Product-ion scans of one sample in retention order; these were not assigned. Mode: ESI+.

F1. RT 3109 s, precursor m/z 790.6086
m/z (Th),int (%)
183.9554,33
591.5695,3
603.6107,10
604.5834,13
605.5626,100
649.5496,47
692.4514,13
731.6845,8
732.5760,93
772.6010,8

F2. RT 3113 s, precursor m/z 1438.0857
m/z (Th),int (%)
706.5676,89
720.5862,13
732.5711,100
746.5881,15
889.6238,5
915.6262,6
1378.9393,5

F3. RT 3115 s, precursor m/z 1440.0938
m/z (Th),int (%)
706.6457,87
707.6102,82
708.5891,15
720.6489,12
721.6264,13
732.6510,84
733.6202,100
734.6014,18
746.6207,12
747.6399,15
889.6796,5
890.6676,6
915.6267,5
916.6741,7
1380.0289,7
1381.0605,3

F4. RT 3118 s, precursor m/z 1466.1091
m/z (Th),int (%)
732.5999,69
733.5795,100
734.5756,43
746.6001,10
747.5940,15
748.5724,6
916.6586,6
1407.1022,4

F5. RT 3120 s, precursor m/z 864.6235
m/z (Th),int (%)
522.5851,6
540.5889,100
653.7798,8
679.6293,13
702.5956,14
806.6469,22

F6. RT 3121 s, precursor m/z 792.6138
m/z (Th),int (%)
146.9820,28
184.0736,100
185.0772,7
587.5035,9
609.4860,20
733.4739,3

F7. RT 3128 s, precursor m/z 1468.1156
m/z (Th),int (%)
98.9837,4
125.0000,12
184.0735,100
185.0771,26
186.0779,13

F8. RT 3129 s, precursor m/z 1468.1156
m/z (Th),int (%)
732.6075,32
733.6001,76
734.6060,100
735.5881,72
736.5891,23
746.6411,3
747.6624,11
748.6655,12
749.6078,11
750.6171,4
916.7273,3
917.6606,5
918.7917,6
919.7102,4
1409.2046,8

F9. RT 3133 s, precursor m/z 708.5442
m/z (Th),int (%)
184.0735,100
185.0771,29
186.0778,15

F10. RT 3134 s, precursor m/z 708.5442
m/z (Th),int (%)
184.0061,100
184.9900,28
186.0006,11

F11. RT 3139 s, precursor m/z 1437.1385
m/z (Th),int (%)
704.8408,4
705.7104,64
719.7234,3
732.6354,100
746.7426,9
915.6842,90

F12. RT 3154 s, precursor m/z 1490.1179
m/z (Th),int (%)
732.6671,99
733.6567,49
746.7017,14
747.6949,9
758.6860,100
759.6828,61
772.6561,14
773.6816,10
915.6869,5
916.7755,4
941.7629,5
942.7242,4
1431.1069,3
1432.1824,7

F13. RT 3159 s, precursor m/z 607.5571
m/z (Th),int (%)
135.0000,7
137.0507,11
151.1163,9
165.0762,8
247.2963,18
248.2296,18
249.2182,14
265.2496,94
266.2520,100
267.2346,65
268.2530,40
269.2437,10
321.3998,24
322.3378,34
323.3823,13
532.5939,23
533.6986,24
551.5114,7

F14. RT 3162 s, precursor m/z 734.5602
m/z (Th),int (%)
183.9954,100
184.9870,27
185.9812,11

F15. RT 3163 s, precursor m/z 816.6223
m/z (Th),int (%)
183.9499,24
617.6257,3
629.5849,13
630.6744,20
631.6412,100
633.5863,5
675.6264,7
718.5192,13
757.6760,9
758.6374,27
798.6703,5
799.7202,6

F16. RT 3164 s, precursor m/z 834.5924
m/z (Th),int (%)
183.9755,100
184.9425,25
186.0065,10
649.6530,10

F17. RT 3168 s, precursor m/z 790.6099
m/z (Th),int (%)
184.0105,34
524.3868,3
591.6092,11
604.6414,4
605.6633,30
649.6137,6
692.5845,7
732.6722,100

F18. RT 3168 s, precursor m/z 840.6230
m/z (Th),int (%)
629.6725,5
641.7070,4
653.6617,9
654.6559,11
655.6666,100
657.6199,3
699.4943,6
781.6907,5
782.6742,48

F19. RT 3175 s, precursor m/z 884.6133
m/z (Th),int (%)
476.4332,29
477.3802,19
487.1241,29
505.6870,19
526.4979,39
601.8959,21
602.5721,24
605.8010,39
606.7567,23
630.6635,32
782.8260,36
823.9641,42
824.7006,100
825.6675,39
849.8306,22
866.7460,59
867.7821,24
875.2053,20

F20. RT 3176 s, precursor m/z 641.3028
m/z (Th),int (%)
249.1932,5
267.2146,70
340.0121,31
624.1762,100

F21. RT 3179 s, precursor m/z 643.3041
m/z (Th),int (%)
267.2242,31
268.2882,12
269.3064,9
340.0246,5
341.0693,5
341.9857,13
625.0052,8
626.2134,100

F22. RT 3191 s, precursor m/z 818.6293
m/z (Th),int (%)
183.9662,27
605.6561,13
606.6624,18
607.6652,65
619.7249,12
631.5544,6
633.6818,100
635.5962,8
636.6054,4
649.5659,15
677.6972,4
720.5834,7
759.6150,90
760.8140,51
780.7957,11
781.7704,4
783.7584,4
800.7114,6

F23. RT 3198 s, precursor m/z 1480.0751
m/z (Th),int (%)
720.6155,66
721.6393,86
722.6253,45
734.7708,9
735.7044,13
736.6140,4
758.6434,64
759.6974,100
760.6499,80
772.8018,14
773.8489,13
774.7726,6
904.8239,4
905.7970,6
942.7988,8
943.9355,4
1420.1570,5
1421.0961,13

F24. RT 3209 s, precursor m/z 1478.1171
m/z (Th),int (%)
720.5800,86
734.5517,12
758.5803,100
772.6259,15
903.6018,5
941.5880,6
1419.1105,7

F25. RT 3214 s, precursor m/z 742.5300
m/z (Th),int (%)
95.0853,4
146.9820,25
184.0736,100
203.1798,3
313.2743,12
314.2776,15
315.2805,7
537.4885,13
559.4699,15
600.5075,4
601.5112,34
683.4630,6

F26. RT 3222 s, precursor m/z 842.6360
m/z (Th),int (%)
183.9551,33
655.6298,11
656.6554,21
657.6249,100
783.5657,9
784.6608,28
824.7682,3

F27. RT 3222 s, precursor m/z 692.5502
m/z (Th),int (%)
184.0736,100
185.0772,20
186.0779,8
252.2689,4
692.5568,26

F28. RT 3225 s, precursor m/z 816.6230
m/z (Th),int (%)
109.1015,4
184.0737,100
605.5521,13
631.5635,19
718.4866,11

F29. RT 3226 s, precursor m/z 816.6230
m/z (Th),int (%)
183.9975,6
605.6252,29
629.6537,4
630.8127,5
631.6569,100
675.5859,17
718.5939,7
757.5759,8
758.6783,11

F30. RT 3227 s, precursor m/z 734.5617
m/z (Th),int (%)
184.0129,100
184.9972,23
185.9982,10

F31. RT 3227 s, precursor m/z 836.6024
m/z (Th),int (%)
183.9901,48
185.0094,10
186.1069,5
651.6136,100
749.6872,4
754.5619,3

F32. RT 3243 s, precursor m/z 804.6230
m/z (Th),int (%)
605.5939,100
649.5704,20
745.5714,17
746.6281,24

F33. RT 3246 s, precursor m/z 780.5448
m/z (Th),int (%)
183.9803,13
597.5489,19
721.5085,100

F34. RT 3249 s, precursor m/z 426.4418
m/z (Th),int (%)
185.1974,14
259.2395,62
269.1910,13
292.3277,13
296.2089,20
298.2539,18
301.3273,13
338.1946,15
339.4110,14
342.1869,17
366.3705,14
370.2900,15
383.3634,17
390.4567,14
398.4379,30
408.4472,100
409.4106,98
410.2998,21

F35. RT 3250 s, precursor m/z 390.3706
m/z (Th),int (%)
103.8917,2
134.8849,2
167.8061,2
292.3005,51
350.1707,3
390.3716,100

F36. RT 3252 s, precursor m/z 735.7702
m/z (Th),int (%)
91.0540,4
95.0857,3
119.0857,5
133.1016,3
184.0737,34
185.0775,5
186.0777,3
252.2694,4
278.2848,4
350.2472,4
361.2744,20
368.3894,100
369.3928,100
376.2617,7
387.2899,31

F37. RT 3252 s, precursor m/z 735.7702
m/z (Th),int (%)
350.2719,15
361.2971,6
368.4487,100
369.4274,100
376.2847,23
387.3250,8
718.5923,6

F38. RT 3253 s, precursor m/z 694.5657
m/z (Th),int (%)
184.0736,100
185.0771,25
186.0779,10

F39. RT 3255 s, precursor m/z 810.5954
m/z (Th),int (%)
184.0736,100
185.0772,16
186.0780,4
207.9984,4

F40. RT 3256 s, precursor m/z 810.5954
m/z (Th),int (%)
183.9959,100
185.0012,20
186.0663,6
625.6123,17
626.7025,3
627.5951,7
750.5052,7
751.5751,8

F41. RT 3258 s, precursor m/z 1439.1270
m/z (Th),int (%)
692.6097,100
693.6072,31
706.6568,12
707.7506,3
746.6346,72
747.6392,25
760.6755,15
761.6937,5
929.6929,9
930.6783,3

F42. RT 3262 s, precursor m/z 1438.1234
m/z (Th),int (%)
690.5426,6
691.6051,7
692.6022,100
706.6094,11
746.6157,77
747.5951,9
760.5989,16
875.7446,3
929.6058,11
1379.0867,5

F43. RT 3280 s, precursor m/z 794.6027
m/z (Th),int (%)
184.0243,100
184.9986,18
611.5941,10
735.5641,58

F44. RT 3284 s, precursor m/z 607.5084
m/z (Th),int (%)
201.1195,3
227.1165,4
265.2709,6
266.2669,4
267.2860,4
277.2755,4
279.2673,100
291.2694,5
309.2057,5
551.4385,24
589.6104,11

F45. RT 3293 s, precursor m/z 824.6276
m/z (Th),int (%)
183.9968,48
185.0616,10
186.0669,6
262.0556,4
625.6273,27
639.6232,100
641.5151,6
683.7331,7
723.5509,11
726.6202,5
742.7249,13
764.8687,4
765.6169,24
766.6133,44
806.8521,7

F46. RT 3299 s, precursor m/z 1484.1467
m/z (Th),int (%)
692.6041,4
716.6741,5
717.6768,6
718.6322,100
732.6505,12
766.6357,75
767.6553,6
768.7009,4
780.6313,15
792.7057,5
901.7186,5
949.6360,9
1425.0842,7

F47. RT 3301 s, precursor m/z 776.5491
m/z (Th),int (%)
183.9837,5
385.2745,17
386.3100,31
387.2871,20
390.3062,75
391.2852,100
392.2685,49
577.5585,8
591.5845,10
635.5610,5
757.6551,6
758.6041,26

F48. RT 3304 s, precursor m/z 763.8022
m/z (Th),int (%)
125.0000,7
184.0735,100
185.0770,28
186.0778,14
325.1594,3
382.4047,22
665.4547,6

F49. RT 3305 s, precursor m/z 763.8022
m/z (Th),int (%)
184.0423,3
382.4505,100
578.6082,14
705.5919,51
721.5611,3

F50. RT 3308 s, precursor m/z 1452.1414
m/z (Th),int (%)
716.6073,4
717.7415,7
718.6058,100
732.6503,11
734.5798,67
735.5824,6
748.5908,14
901.6465,4
917.6053,10
1393.0986,5

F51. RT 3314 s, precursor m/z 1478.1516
m/z (Th),int (%)
717.6920,5
718.6854,100
732.8060,11
734.6865,24
735.7107,9
742.7697,7
743.7250,10
744.7133,33
748.7766,6
758.6826,5
760.6761,72
774.7077,15
901.7999,3
917.7645,4
943.7944,10
1419.1837,8

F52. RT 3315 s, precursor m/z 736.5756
m/z (Th),int (%)
184.0736,100
185.0771,26
186.0778,11

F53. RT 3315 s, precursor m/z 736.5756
m/z (Th),int (%)
184.0143,100
184.9868,28
185.9974,12

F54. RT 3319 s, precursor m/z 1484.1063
m/z (Th),int (%)
717.5952,10
718.7687,62
719.6216,4
726.7247,4
732.7231,18
742.7678,30
743.7335,6
744.7452,42
758.6910,8
760.6835,3
768.7297,100
769.8710,5
782.7678,17
794.8555,5
892.7249,4
901.8357,13
933.8033,4
1427.1589,14

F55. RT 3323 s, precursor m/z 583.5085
m/z (Th),int (%)
135.0016,5
171.1161,5
187.0493,4
201.1274,6
203.1039,12
261.2797,6
267.2051,7
269.1812,24
277.2303,8
279.2388,100
285.1750,16
287.2686,6
425.4177,7
491.4715,20
509.5688,8
527.4172,6
547.5696,8
565.5634,30

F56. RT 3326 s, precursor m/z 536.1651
m/z (Th),int (%)
147.0660,14
149.0452,49
167.0557,6
221.0849,14
223.0641,10
225.0434,3
239.0956,4
281.0517,100
299.0624,71
326.9666,12
341.0184,16
344.9773,17
359.0294,12
415.0377,52

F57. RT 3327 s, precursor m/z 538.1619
m/z (Th),int (%)
147.0659,29
149.0451,100
150.0442,15
151.0418,26
167.0558,13
221.0848,17
281.0517,84
282.0521,41
283.0489,99
299.0624,61
300.0625,28
301.0597,70
328.9635,28
343.0166,16
344.9763,15
346.9745,40
361.0270,12
417.0360,19

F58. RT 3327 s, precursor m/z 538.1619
m/z (Th),int (%)
281.0398,8
282.0587,4
283.0393,11
504.3515,3
505.1446,38
520.2298,6
521.1705,100

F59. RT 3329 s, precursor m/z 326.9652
m/z (Th),int (%)
98.9840,1
311.9419,1
326.9661,100

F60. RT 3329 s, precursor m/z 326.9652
m/z (Th),int (%)
175.1360,22
251.0085,100

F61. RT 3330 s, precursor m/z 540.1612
m/z (Th),int (%)
147.0657,19
149.0450,69
149.0624,16
151.0417,49
281.0515,28
282.0518,29
283.0487,100
284.0490,34
285.0458,38
299.0626,21
300.0624,18
301.0594,73
302.0601,26
303.0569,29
330.9616,16
346.9743,22
348.9722,19
419.0329,29

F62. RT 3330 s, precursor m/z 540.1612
m/z (Th),int (%)
283.0402,10
284.0247,4
285.0379,5
506.2271,3
507.1422,37
522.2543,6
523.1555,100

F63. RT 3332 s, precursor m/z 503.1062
m/z (Th),int (%)
147.0658,29
149.0450,100
167.0557,13
221.0847,26
239.0952,9
281.0515,93
299.0622,65
326.9663,30
341.0182,22
344.9771,42
359.0291,18
415.0374,49

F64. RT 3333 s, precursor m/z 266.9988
m/z (Th),int (%)
224.9791,100

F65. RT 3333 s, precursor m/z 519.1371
m/z (Th),int (%)
147.0656,18
149.0450,58
167.0556,6
221.0840,13
223.0648,6
225.0425,4
239.0955,4
281.0514,100
299.0619,74
326.9657,13
341.0174,16
344.9771,29
359.0281,9
382.8878,3
415.0370,23

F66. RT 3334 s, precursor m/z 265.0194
m/z (Th),int (%)
222.9777,1
265.0202,100

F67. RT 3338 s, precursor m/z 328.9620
m/z (Th),int (%)
174.9404,16
250.9806,61
252.9445,100

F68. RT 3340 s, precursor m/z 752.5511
m/z (Th),int (%)
266.3152,3
361.3530,6
362.2942,12
363.3002,8
364.2756,70
365.2631,100
366.2524,48
387.3076,24
388.2959,43
389.2874,33
390.2838,30
391.2570,48
392.2772,29
693.4838,5
733.5852,6
734.5949,54

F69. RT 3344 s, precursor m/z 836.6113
m/z (Th),int (%)
184.0128,100
184.9806,11
651.5964,13

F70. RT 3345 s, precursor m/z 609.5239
m/z (Th),int (%)
135.0532,4
145.0401,3
187.1778,5
199.0567,4
203.1165,5
261.3000,4
269.2180,7
277.1688,6
279.2258,100
285.2012,6
287.2021,5
305.2336,22
311.2171,9
355.1239,8
517.5142,3
535.5853,6
573.5255,7
591.5667,35

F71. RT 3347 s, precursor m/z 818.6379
m/z (Th),int (%)
183.9836,81
552.4894,5
633.6524,20
677.6946,11
720.3850,4
758.6579,4
759.6622,25
760.6237,100

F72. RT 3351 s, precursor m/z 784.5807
m/z (Th),int (%)
183.9904,6
600.5918,15
601.5703,6
723.8342,14
724.6124,100
725.4982,36

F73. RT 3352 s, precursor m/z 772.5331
m/z (Th),int (%)
184.0233,53
185.0224,7
386.2599,4
412.2827,3
631.6115,16
649.6086,8
729.5656,100

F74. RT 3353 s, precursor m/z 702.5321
m/z (Th),int (%)
184.0744,6
267.2876,4
337.2742,62
338.2776,100
339.2802,68
364.2618,11
365.2646,20
366.2675,9

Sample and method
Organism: Homo sapiens
MS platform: LTQ Orbitrap Velos
Preparation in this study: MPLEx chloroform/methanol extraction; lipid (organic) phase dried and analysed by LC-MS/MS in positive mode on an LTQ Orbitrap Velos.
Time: 0 hours
Method: lipidomics, positive mode
Material: Calu-3 2B4 cells
Treatment: MERS-CoV delta16 mutant infection
Study: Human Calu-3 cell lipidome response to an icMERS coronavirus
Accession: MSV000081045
